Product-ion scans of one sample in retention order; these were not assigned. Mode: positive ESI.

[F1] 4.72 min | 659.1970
#质荷比|相对强度
113.0297|7893
240.2124|6842
309.2003|10000
318.2066|8070
331.0648|6842
350.2437|9125
374.1300|5963
395.0980|5261
488.7329|6665
501.9400|6489
530.2460|8949
540.2512|5437
559.5732|6140
606.6158|5437
624.1530|5614
632.7158|5437
638.9992|5261
641.2877|6611

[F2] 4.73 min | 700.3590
#质荷比|相对强度
69.9691|10000
70.0665|6137
231.0516|4735
312.1613|5963
376.1976|5436
394.1560|6315
478.1384|5087
492.1978|7365
496.6980|8415
507.7307|7540
590.5995|9469
596.2836|7017
597.7849|5788
602.3589|5087
628.2881|5262
658.9914|5262
664.3262|7892
694.0773|8415

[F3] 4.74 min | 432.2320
#质荷比|相对强度
108.0468|1918
108.0770|1666
112.1132|2368
123.0794|1455
135.0522|1737
149.0245|1151
162.0803|1503
171.1095|1409
190.1191|1315
190.1324|1244
208.1347|6831
268.1613|1361
316.2010|1385
330.1510|1315
366.2321|1549
396.2461|1691
414.2447|10000
415.2590|2839

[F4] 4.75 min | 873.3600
#质荷比|相对强度
349.0634|10000
350.0618|927
350.0735|964
358.2164|449
448.1665|3762
448.1830|10000
449.1547|651
449.1786|1410
616.1725|418
647.6483|914
705.7731|635
756.7961|511
775.2549|1456
775.4371|992
795.2919|480
817.3916|558
851.1832|434
862.3601|434

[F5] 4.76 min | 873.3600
#质荷比|相对强度
190.0762|814
344.2426|845
349.0587|2805
349.0783|6309
372.2568|1298
401.1826|845
448.1706|10000
449.1768|1689
510.2747|935
675.2828|784
734.6931|1146
777.3035|1025
787.7473|1207
830.9557|1116
831.9918|1417
843.7466|1146
851.8788|1719
852.3502|935

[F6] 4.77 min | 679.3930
#质荷比|相对强度
89.0599|6909
89.0658|2097
131.0689|1025
133.0843|10000
133.0915|6489
177.1156|4155
221.1401|1499
327.1037|1025
371.2310|1841
376.2398|1342
549.3149|1131
557.2151|1105
630.1461|2761
647.2845|1078
654.4667|1157
657.8644|1078
661.3589|1236
679.4017|3367

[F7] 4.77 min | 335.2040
#质荷比|相对强度
107.0923|1697
112.0809|929
114.0907|1333
121.0961|1798
138.0583|788
171.0659|808
171.0754|1271
194.1182|1192
198.0649|909
208.1689|1535
210.1785|1050
217.1378|828
236.0982|990
236.1230|929
253.1593|10000
273.1508|990
300.1831|1171
318.2480|828

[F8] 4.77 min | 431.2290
#质荷比|相对强度
135.0884|402
137.0238|407
226.1439|451
269.0822|10000
270.0833|1339
270.0931|799
343.1688|440
396.2466|576
431.2264|809

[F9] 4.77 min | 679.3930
#质荷比|相对强度
89.0562|2228
89.0608|5874
133.0856|10000
133.0921|9326
149.0968|2007
161.1253|1489
175.0988|2920
177.1114|6328
177.1181|2246
178.1198|1338
221.1464|1676
265.1659|2834
267.1816|1429
549.6669|1642
581.3310|1460
661.4653|1382
661.4966|1885
679.3924|3105

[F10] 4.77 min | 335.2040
#质荷比|相对强度
75.0431|3544
121.0802|2965
154.1225|3038
163.0753|3182
167.0109|4267
171.0666|3904
171.0825|10000
218.1180|5495
220.1433|5135
235.1479|3182
236.0940|4340
236.1728|4267
253.1553|6943
272.1924|3615
276.2031|4819
317.1903|3182
318.1021|3255
318.2633|9291

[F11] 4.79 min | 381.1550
#质荷比|相对强度
99.0089|3298
112.1134|10000
149.0259|8967
157.0450|4278
185.1008|3815
191.0855|2474
192.0728|2733
227.1786|3866
249.9698|2422
265.1069|4586
281.1237|2370
282.7213|2526
299.1319|2422
300.1002|3247
300.1258|2319
309.1550|2577
321.1635|3607
363.2454|3969

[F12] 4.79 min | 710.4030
#质荷比|相对强度
86.0647|2299
89.0658|2615
103.0377|2825
103.0457|3066
131.0809|2253
133.0835|10000
133.0909|3264
141.1013|3425
147.0752|3245
177.1091|4709
191.0914|5947
221.1468|3831
235.1318|4775
279.1483|2253
442.3223|2344
664.3167|2118
693.3572|2053
693.3848|6104

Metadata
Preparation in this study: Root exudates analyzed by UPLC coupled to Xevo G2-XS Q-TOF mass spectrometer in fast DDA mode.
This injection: run type: pooled QC
Title: CoverCrop RootExudates LCMS/MS DDA
Keywords: cover crops
Repository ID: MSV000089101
